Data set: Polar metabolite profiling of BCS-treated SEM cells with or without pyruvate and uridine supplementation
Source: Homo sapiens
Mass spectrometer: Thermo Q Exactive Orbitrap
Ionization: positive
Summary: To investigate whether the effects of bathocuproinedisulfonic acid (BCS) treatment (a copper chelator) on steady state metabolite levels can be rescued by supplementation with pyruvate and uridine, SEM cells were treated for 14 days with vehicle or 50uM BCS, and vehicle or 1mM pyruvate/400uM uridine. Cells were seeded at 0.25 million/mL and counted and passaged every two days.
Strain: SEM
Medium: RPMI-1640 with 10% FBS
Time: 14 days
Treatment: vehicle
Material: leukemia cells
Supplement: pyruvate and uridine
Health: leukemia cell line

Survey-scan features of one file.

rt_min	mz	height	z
11.99	746.093	8.3e4	-
11.99	432.040	5.1e4	-
11.99	415.026	4.8e4	-
11.99	706.648	4.7e4	-
12.01	142.938	1.4e5	-
12.01	164.920	4.5e4	-
12.04	262.887	5.5e4	-
12.06	263.086	2.6e5	1
12.06	231.097	1.6e5	-
12.06	249.071	1.6e5	-
12.06	245.076	1.2e5	-
12.06	621.437	5.7e4	2
12.09	215.080	6.2e4	-
12.09	566.921	4.4e4	-
12.11	506.957	2.5e5	-
12.11	364.097	1.6e5	-
12.11	524.954	8.9e4	-
12.11	528.924	8.1e4	-
12.11	568.091	5.4e4	-
12.11	365.080	4.7e4	-
12.11	561.964	4.4e4	-
12.14	547.971	5.5e5	1
12.14	384.075	3.6e5	1
12.14	523.970	2.4e5	1
12.14	528.939	1.1e5	-
12.14	175.180	1.0e5	-
12.14	412.106	9.0e4	-
12.14	990.908	8.7e4	1
12.14	621.563	7.7e4	-
12.14	621.312	6.2e4	-
12.14	522.929	4.5e4	-
12.14	723.960	4.3e4	-
12.14	464.371	4.0e4	-
12.17	444.029	2.3e5	-
12.17	389.030	2.3e5	1
12.17	97.028	7.4e4	-
12.17	563.945	7.3e4	-
12.17	261.992	6.3e4	-
12.17	97.026	6.1e4	-
12.17	569.950	4.5e4	-
12.17	708.504	4.3e4	-
12.17	479.979	4.2e4	-
12.17	305.049	4.0e4	-
12.19	439.936	2.3e5	1
12.19	416.983	1.9e5	-
12.19	370.095	1.1e5	1
12.19	405.005	8.7e4	-
12.19	434.994	7.2e4	-
12.19	480.964	4.9e4	-
12.19	307.076	4.0e4	-
12.22	417.967	5.7e5	1
12.22	310.007	7.5e4	-
12.22	698.964	7.5e4	-
12.22	243.025	5.9e4	-
12.22	292.981	4.8e4	-
12.22	456.964	4.4e4	-
12.24	297.055	1.5e5	1
12.24	830.751	4.1e4	-
12.24	375.051	4.0e4	-
12.27	215.016	5.9e5	1
12.27	256.029	1.3e5	-
12.27	439.950	7.2e4	-
12.27	230.989	5.0e4	-
12.27	289.979	4.4e4	-
12.29	710.071	3.1e5	-
12.29	709.927	2.9e5	-
12.29	236.997	7.9e4	-
12.29	706.505	6.2e4	-
12.29	341.001	6.0e4	-
12.29	435.977	5.1e4	-
12.29	422.034	4.4e4	-
12.32	709.784	2.3e5	-
12.32	710.357	1.5e5	-
12.32	705.932	1.2e5	-
12.32	706.219	1.0e5	-
12.32	455.021	6.3e4	-
12.32	621.187	5.7e4	-
12.34	148.060	5.9e5	-
12.34	165.087	5.8e5	-
12.34	166.071	4.4e5	-
12.34	231.097	2.6e5	-
12.34	278.086	1.9e5	-
12.34	132.065	1.7e5	-
12.34	505.068	1.7e5	-
12.34	249.107	1.5e5	-
12.34	321.091	1.3e5	-
12.34	232.081	9.2e4	-
12.34	194.084	8.8e4	-
12.34	710.500	8.7e4	-
12.34	216.086	8.3e4	-
12.34	319.075	5.6e4	-
12.34	221.002	4.8e4	-
12.37	234.076	1.8e5	-
12.37	250.987	1.6e5	-
12.37	319.999	1.2e5	-
12.37	606.082	1.1e5	-
12.37	827.749	8.7e4	1
12.37	206.055	5.1e4	-
12.40	710.214	2.4e5	-
12.40	828.083	2.1e5	3
